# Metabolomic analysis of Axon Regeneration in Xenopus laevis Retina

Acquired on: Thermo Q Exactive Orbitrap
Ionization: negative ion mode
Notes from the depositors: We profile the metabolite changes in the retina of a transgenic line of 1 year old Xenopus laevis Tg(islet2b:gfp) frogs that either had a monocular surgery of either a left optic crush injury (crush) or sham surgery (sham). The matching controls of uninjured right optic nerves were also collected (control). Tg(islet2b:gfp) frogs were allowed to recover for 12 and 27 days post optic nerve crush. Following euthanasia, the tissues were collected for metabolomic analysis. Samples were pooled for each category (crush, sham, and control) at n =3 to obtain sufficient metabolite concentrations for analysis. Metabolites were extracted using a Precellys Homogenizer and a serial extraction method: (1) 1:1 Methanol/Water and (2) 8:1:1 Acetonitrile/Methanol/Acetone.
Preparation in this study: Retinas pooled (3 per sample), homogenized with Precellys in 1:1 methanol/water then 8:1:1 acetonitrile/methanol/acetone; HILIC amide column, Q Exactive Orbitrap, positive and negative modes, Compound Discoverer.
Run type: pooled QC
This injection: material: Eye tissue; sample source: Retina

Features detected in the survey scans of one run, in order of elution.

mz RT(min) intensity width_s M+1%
195.7821 4.50 1.0e4 10 -
240.8553 4.50 1.0e4 6 -
297.8693 4.50 1.0e4 8 -
309.9588 4.50 1.0e4 9 -
199.7965 4.50 9.7e3 10 -
197.8820 4.50 8.8e3 5 -
789.5091 4.50 8.7e3 13 -
115.0026 4.50 8.5e3 25 -
164.8991 4.50 8.4e3 6 -
254.1067 4.50 8.3e3 10 -
178.9037 4.50 7.6e3 6 -
87.7223 4.50 7.2e3 12 -
311.1689 4.50 6.5e3 12 -
241.7578 4.50 6.2e3 23 -
382.1579 4.50 6.0e3 13 -
142.8957 4.50 5.1e3 12 -
155.8733 4.51 7.8e4 6 -
178.9767 4.51 2.5e4 5 -
168.9887 4.51 1.4e4 6 -
249.9419 4.51 1.4e4 6 -
164.0041 4.51 9.8e3 20 -
258.9848 4.51 9.0e3 15 -
612.3308 4.51 8.1e3 4 -
87.7197 4.51 6.6e3 9 -
84.0078 4.51 4.4e3 18 -
195.8057 4.53 7.8e4 6 -
157.8717 4.53 3.0e4 3 -
328.1282 4.53 2.5e4 7 -
253.8269 4.53 2.2e4 6 -
256.8219 4.53 1.9e4 7 -
128.9319 4.53 1.6e4 6 -
294.9824 4.53 1.4e4 6 -
298.0966 4.53 1.4e4 6 -
105.9593 4.53 1.3e4 7 -
251.1151 4.53 1.2e4 8 -
223.0835 4.53 1.1e4 12 -
425.2044 4.53 9.1e3 7 -
87.7258 4.53 8.4e3 19 -
422.2306 4.53 8.1e3 17 -
129.0546 4.53 7.9e3 4 -
424.2109 4.53 5.0e3 25 -
144.9765 4.53 4.5e3 10 -
203.8440 4.62 7.5e4 4 -
163.8461 4.62 7.4e4 4 -
259.8165 4.62 7.3e4 9 -
161.8491 4.62 7.0e4 4 -
195.8066 4.62 6.9e4 8 -
195.8151 4.62 6.9e4 16 -
92.9268 4.62 5.6e4 4 -
499.7236 4.62 5.4e4 8 -
125.8992 4.62 5.1e4 9 -
189.9310 4.62 4.4e4 9 -
187.8605 4.62 4.4e4 10 -
497.7266 4.62 4.4e4 8 -
197.8136 4.62 4.0e4 8 -
211.8305 4.62 4.0e4 4 -
137.0081 4.62 3.9e4 4 -
181.8385 4.62 3.9e4 4 -
157.8622 4.62 3.7e4 4 -
265.8512 4.62 3.5e4 4 -
128.9586 4.62 3.4e4 5 -
174.0451 4.62 3.4e4 4 -
501.7207 4.62 3.4e4 9 -
94.9239 4.62 3.3e4 14 -
134.8628 4.62 3.1e4 5 -
171.8703 4.62 3.1e4 5 -
206.8398 4.62 2.8e4 4 -
159.8592 4.62 2.8e4 4 -
217.8598 4.62 2.7e4 4 -
189.8575 4.62 2.5e4 15 -
146.9377 4.62 2.3e4 9 -
215.8682 4.62 2.3e4 9 -
182.8961 4.62 2.2e4 15 -
176.0422 4.62 2.2e4 4 -
495.7296 4.62 2.2e4 10 -
267.8483 4.62 2.1e4 3 -
127.8963 4.62 2.0e4 10 -
253.8269 4.62 2.0e4 4 -
232.1091 4.62 2.0e4 9 -
165.8432 4.62 1.9e4 4 -
248.9605 4.62 1.9e4 9 -
258.8191 4.62 1.9e4 9 -
256.8221 4.62 1.9e4 7 -
125.8719 4.62 1.8e4 5 -
503.7175 4.62 1.7e4 4 -
174.8643 4.62 1.5e4 16 -
246.1249 4.62 1.5e4 9 -
195.8007 4.62 1.3e4 9 -
231.9315 4.62 1.3e4 5 -
217.8653 4.62 1.2e4 10 -
261.8131 4.62 1.2e4 9 -
789.5393 4.62 1.2e4 7 -
300.0969 4.62 1.1e4 10 -
87.7273 4.62 9.7e3 13 -
94.9893 4.62 9.5e3 13 -
383.1671 4.62 8.1e3 13 -
87.7267 4.62 8.0e3 7 -
223.0834 4.62 7.7e3 10 -
243.7553 4.62 7.6e3 20 -
125.8831 4.62 7.5e3 5 -
119.9459 4.62 7.5e3 7 -
260.8161 4.62 7.3e3 6 -
126.9793 4.62 7.2e3 9 -
258.9161 4.62 7.0e3 13 -
87.7291 4.62 6.3e3 12 -
128.9981 4.62 5.8e3 7 -
91.8757 4.62 5.8e3 38 -
131.0350 4.62 5.6e3 14 -
173.8674 4.62 4.8e3 12 -
180.9724 4.64 4.1e4 5 -
169.8733 4.64 4.0e4 5 -
179.9022 4.64 2.8e4 10 -
126.8800 4.64 2.4e4 12 -
469.7127 4.64 2.0e4 8 -
136.9088 4.64 1.8e4 10 -
181.8993 4.64 1.6e4 7 -
104.9527 4.64 1.6e4 5 -
204.9436 4.64 1.5e4 15 -
314.1126 4.64 1.3e4 9 -
139.0010 4.64 9.8e3 9 -
186.8830 4.64 8.3e3 9 -
108.9009 4.64 7.5e3 17 -
316.9481 4.64 7.2e3 3 -
194.9147 4.64 6.5e3 14 -
245.9472 4.64 4.9e3 7 -
141.8671 4.64 4.2e3 13 -
208.0700 4.65 1.0e4 5 -
132.8694 4.65 7.6e3 8 -
325.1845 4.65 7.2e3 17 -
318.0873 4.65 6.5e3 26 -
277.1307 4.65 5.5e3 14 -
212.0680 4.65 4.5e3 9 -
135.0749 4.67 7.9e3 10 -
177.8649 4.67 5.2e3 12 -
131.0352 4.67 4.6e3 16 -
166.8327 4.69 7.7e4 8 -
195.8154 4.69 5.6e4 8 -
125.8981 4.69 3.6e4 10 -
174.0940 4.69 2.5e4 10 -
215.1380 4.69 1.9e4 9 -
197.8352 4.69 1.2e4 7 -
211.0584 4.69 1.0e4 10 -
201.1223 4.69 1.0e4 12 -
197.7776 4.69 9.4e3 8 -
87.7280 4.69 7.5e3 17 -
188.9327 4.69 7.2e3 13 -
129.0547 4.69 6.5e3 14 -
183.9196 4.69 5.4e3 10 -
249.0994 4.69 4.8e3 17 -
195.8056 4.71 7.2e4 4 -
162.8354 4.71 2.9e4 13 -
135.9700 4.71 2.5e4 9 -
165.8358 4.71 2.4e4 16 -
223.7983 4.71 2.2e4 9 -
305.9634 4.71 2.0e4 10 -
307.9609 4.71 1.9e4 10 -
208.0591 4.71 1.3e4 7 -
391.1893 4.71 1.3e4 9 -
220.8140 4.71 1.1e4 12 -
162.8346 4.71 1.1e4 15 -
454.6769 4.71 7.1e3 12 -
88.0028 4.71 6.4e3 8 -
525.2820 4.71 6.3e3 6 -
612.3309 4.71 4.1e3 7 -
439.6846 4.79 7.5e4 4 -
223.8493 4.79 6.6e4 4 -
186.1031 4.79 6.4e4 8 -
443.6788 4.79 5.8e4 4 -
84.9499 4.79 5.3e4 12 -
413.6503 4.79 4.7e4 14 -
411.6532 4.79 4.7e4 9 -
177.8442 4.79 4.6e4 9 -
203.8441 4.79 4.6e4 5 -
102.9557 4.79 4.1e4 6 -
105.0182 4.79 3.7e4 5 -
415.6474 4.79 3.2e4 9 -
437.6877 4.79 3.0e4 15 -
180.9725 4.79 3.0e4 4 -
248.9606 4.79 2.7e4 4 -
469.7129 4.79 2.3e4 5 -
501.7207 4.79 2.3e4 8 -
467.7161 4.79 2.1e4 5 -
471.7100 4.79 1.9e4 5 -
445.6760 4.79 1.8e4 4 -
409.6564 4.79 1.7e4 4 -
465.7190 4.79 1.5e4 8 -
197.8362 4.79 1.4e4 7 -
253.8270 4.79 1.4e4 8 -
156.0560 4.79 1.4e4 8 -
473.7069 4.79 1.3e4 7 -
417.6444 4.79 1.2e4 4 -
153.9913 4.79 1.2e4 16 -
256.8221 4.79 1.1e4 5 -
195.8395 4.79 9.5e3 8 -
208.8397 4.79 9.0e3 8 -
197.8180 4.79 9.0e3 7 -
170.9436 4.79 8.7e3 8 -
87.7306 4.79 8.6e3 14 -
416.6087 4.79 8.6e3 15 -
195.8837 4.79 7.9e3 7 -
316.9483 4.79 7.4e3 13 -
248.8871 4.79 7.1e3 14 -
447.6727 4.79 5.6e3 9 -
199.8330 4.79 5.1e3 19 -
164.8307 4.79 5.0e3 6 -
259.8165 4.81 7.4e4 8 -
199.8092 4.81 3.7e4 8 -
161.8491 4.81 3.3e4 4 -
163.8462 4.81 2.5e4 4 -
137.0082 4.81 1.2e4 10 -
164.8388 4.81 8.2e3 6 -
127.8690 4.81 8.0e3 4 -
140.9119 4.81 6.0e3 8 -
119.9459 4.81 5.0e3 7 -
162.8405 4.83 5.4e4 6 -
244.0958 4.83 1.2e4 7 -
162.8427 4.83 1.2e4 8 -
87.7291 4.83 9.2e3 6 -
150.8858 4.83 9.0e3 6 -
195.7828 4.83 8.1e3 18 -
199.8351 4.83 5.9e3 8 -
112.9823 4.83 5.7e3 7 -
90.9932 4.83 4.9e3 15 -
208.9342 4.85 1.2e4 9 -
210.9313 4.85 5.5e3 15 -
214.1346 4.86 4.4e4 10 -
199.8102 4.86 3.1e4 7 -
195.7366 4.86 7.4e3 6 -
121.0033 4.86 7.3e3 20 -
197.7321 4.86 6.4e3 8 -
92.9268 4.88 4.3e4 5 -
195.8057 4.88 4.3e4 8 -
199.7999 4.88 2.6e4 19 -
452.6800 4.88 8.9e3 7 -
220.8554 4.88 4.4e3 10 -
164.8320 4.95 4.3e3 14 -
186.1031 4.98 4.1e4 3 -
179.8412 4.98 2.7e4 4 -
84.9499 4.98 1.8e4 7 -
445.6756 4.98 1.7e4 4 -
172.0914 4.98 1.4e4 10 -
127.8963 4.98 1.3e4 4 -
104.9527 4.98 1.3e4 5 -
146.9377 4.98 1.1e4 4 -
128.8770 4.98 1.1e4 4 -
125.8719 4.98 9.2e3 5 -
156.0558 4.98 7.1e3 8 -
418.6058 4.98 6.3e3 9 -
119.9459 4.98 6.1e3 7 -
454.6769 4.98 6.0e3 9 -
391.1892 4.98 6.0e3 5 -
420.6027 4.98 5.9e3 7 -
258.9161 4.98 5.6e3 13 -
789.5313 4.98 5.1e3 6 -
160.9147 4.98 4.7e3 7 -
160.8462 4.98 4.5e3 7 -
240.8553 4.98 4.2e3 9 -
92.9268 5.00 3.4e4 4 -
102.9556 5.00 2.5e4 5 -
94.9239 5.00 2.1e4 4 -
180.9724 5.00 1.6e4 6 -
456.6739 5.00 4.5e3 4 -
179.8412 5.05 1.5e4 4 -
108.9008 5.05 1.2e4 7 -
434.5796 5.05 9.3e3 7 -
160.8370 5.05 8.3e3 6 -
436.5766 5.05 6.7e3 3 -
432.5826 5.05 6.5e3 5 -
158.9902 5.07 3.6e4 9 -
138.8591 5.12 2.4e4 4 -
172.8672 5.14 6.2e4 4 -
190.9279 5.14 4.9e4 4 -
108.9008 5.14 3.4e4 4 -
120.9267 5.14 2.5e4 4 -
110.8979 5.14 2.3e4 4 -
180.9724 5.14 2.1e4 4 -
212.9206 5.14 1.9e4 4 -
157.8717 5.14 1.7e4 5 -
126.8800 5.14 1.7e4 4 -
182.8961 5.14 1.6e4 4 -
196.9465 5.14 1.5e4 4 -
221.8002 5.14 1.5e4 5 -
202.8917 5.14 1.2e4 4 -
102.9556 5.14 1.2e4 4 -
189.9310 5.14 1.1e4 4 -
179.9021 5.14 9.4e3 4 -
248.9605 5.14 9.0e3 4 -
186.9176 5.14 8.8e3 4 -
184.8859 5.14 8.0e3 5 -
146.9377 5.14 7.9e3 5 -
274.8901 5.14 6.4e3 8 -
264.8612 5.14 6.0e3 6 -
168.8747 5.14 5.6e3 5 -
120.9278 5.14 5.5e3 4 -
186.8829 5.14 5.4e3 4 -
258.9160 5.14 5.3e3 5 -
244.0957 5.14 5.3e3 5 -
182.0219 5.14 5.2e3 4 -
286.8538 5.14 4.9e3 8 -
194.8598 5.14 4.4e3 6 -
104.9527 5.14 4.1e3 8 -
307.9609 5.14 4.1e3 4 -
159.8686 5.16 6.3e3 4 -
272.0092 5.16 5.8e3 5 -
180.8991 5.19 1.4e4 6 -
89.0232 5.26 4.1e3 15 -
190.9279 5.28 1.8e4 4 -
138.8592 5.28 7.2e3 7 -
146.9377 5.28 4.3e3 6 -
204.9436 5.28 4.2e3 4 -
105.0181 5.39 4.8e3 3 -
80.9736 5.40 7.7e4 4 -
118.9297 5.40 3.6e4 4 -
190.9279 5.40 1.7e4 3 -
108.9008 5.40 1.3e4 3 -
196.9465 5.40 1.1e4 4 -
120.9267 5.40 1.0e4 4 -
212.9206 5.40 9.0e3 5 -
110.8979 5.40 8.9e3 4 -
158.8459 5.40 7.9e3 3 -
130.9567 5.40 6.2e3 6 -
92.9268 5.40 5.9e3 4 -
166.8324 5.40 5.6e3 7 -
160.8412 5.49 5.3e4 4 -
162.8383 5.49 5.2e4 4 -
164.8353 5.49 1.6e4 4 -
132.8668 5.49 1.6e4 4 -
118.9297 5.49 1.6e4 3 -
170.8701 5.49 1.1e4 3 -
102.9556 5.49 9.8e3 3 -
280.9086 5.49 4.5e3 10 -
124.0063 5.51 4.1e4 4 -
180.9724 5.51 3.9e4 4 -
196.9465 5.51 1.4e4 4 -
190.9279 5.51 1.3e4 4 -
221.0527 5.51 1.2e4 3 -
215.0325 5.51 1.2e4 3 -
264.9346 5.51 1.0e4 4 -
170.9435 5.51 7.8e3 4 -
316.9481 5.51 6.4e3 6 -
120.9267 5.51 6.4e3 5 -
332.9222 5.51 6.1e3 4 -
127.0002 5.51 5.9e3 4 -
104.9527 5.51 5.8e3 12 -
186.9176 5.51 5.1e3 5 -
254.9058 5.51 4.7e3 8 -
217.0296 5.51 4.6e3 5 -
105.0182 5.53 8.5e3 6 -
92.0058 5.53 5.6e3 6 -
82.9707 5.60 1.8e4 4 -
92.0058 5.60 1.1e4 4 -
89.0232 5.60 4.3e3 7 -
128.9585 5.67 3.4e4 4 -
160.8412 5.67 1.0e4 8 -
190.9279 5.67 8.1e3 8 -
180.9724 5.68 5.6e4 7 -
124.0063 5.68 3.6e4 8 -
248.9605 5.68 2.7e4 7 -
196.9465 5.68 1.2e4 4 -
238.9316 5.68 1.0e4 7 -
231.0816 5.68 9.8e3 13 -
127.0002 5.68 7.5e3 4 -
225.0614 5.68 7.2e3 9 -
332.9222 5.68 6.5e3 7 -
104.9527 5.68 5.8e3 6 -
254.9058 5.68 5.7e3 7 -
113.9878 5.68 5.3e3 8 -
137.0082 5.68 5.1e3 4 -
259.9824 5.68 4.3e3 8 -
102.9556 5.70 1.5e4 5 -
128.9585 5.73 3.1e4 4 -
170.9435 5.73 1.3e4 7 -
264.9347 5.73 1.3e4 7 -
316.9481 5.73 1.2e4 7 -
191.9943 5.73 1.1e4 8 -
258.9161 5.73 4.7e3 10 -
384.9357 5.73 4.5e3 7 -
80.9736 5.86 3.7e4 8 -
82.9707 5.86 1.5e4 6 -
124.0063 5.87 2.2e4 5 -
128.9585 5.87 1.8e4 5 -
104.9527 5.87 6.4e3 10 -
105.0182 5.89 1.1e4 7 -
89.0232 5.89 5.3e3 5 -
180.9724 6.05 4.8e4 5 -
124.0063 6.05 1.7e4 4 -
162.8383 6.05 1.5e4 4 -
160.8412 6.05 1.2e4 3 -
80.9736 6.05 1.1e4 4 -
170.9435 6.05 1.0e4 4 -
238.9316 6.05 8.2e3 4 -
102.9556 6.05 8.0e3 3 -
221.0527 6.05 6.5e3 6 -
196.9465 6.05 6.2e3 4 -
231.0816 6.05 5.1e3 6 -
215.0325 6.05 4.5e3 5 -
157.0110 6.05 4.4e3 6 -
225.0614 6.05 4.2e3 7 -
248.9605 6.07 2.7e4 5 -
190.9279 6.07 1.1e4 5 -
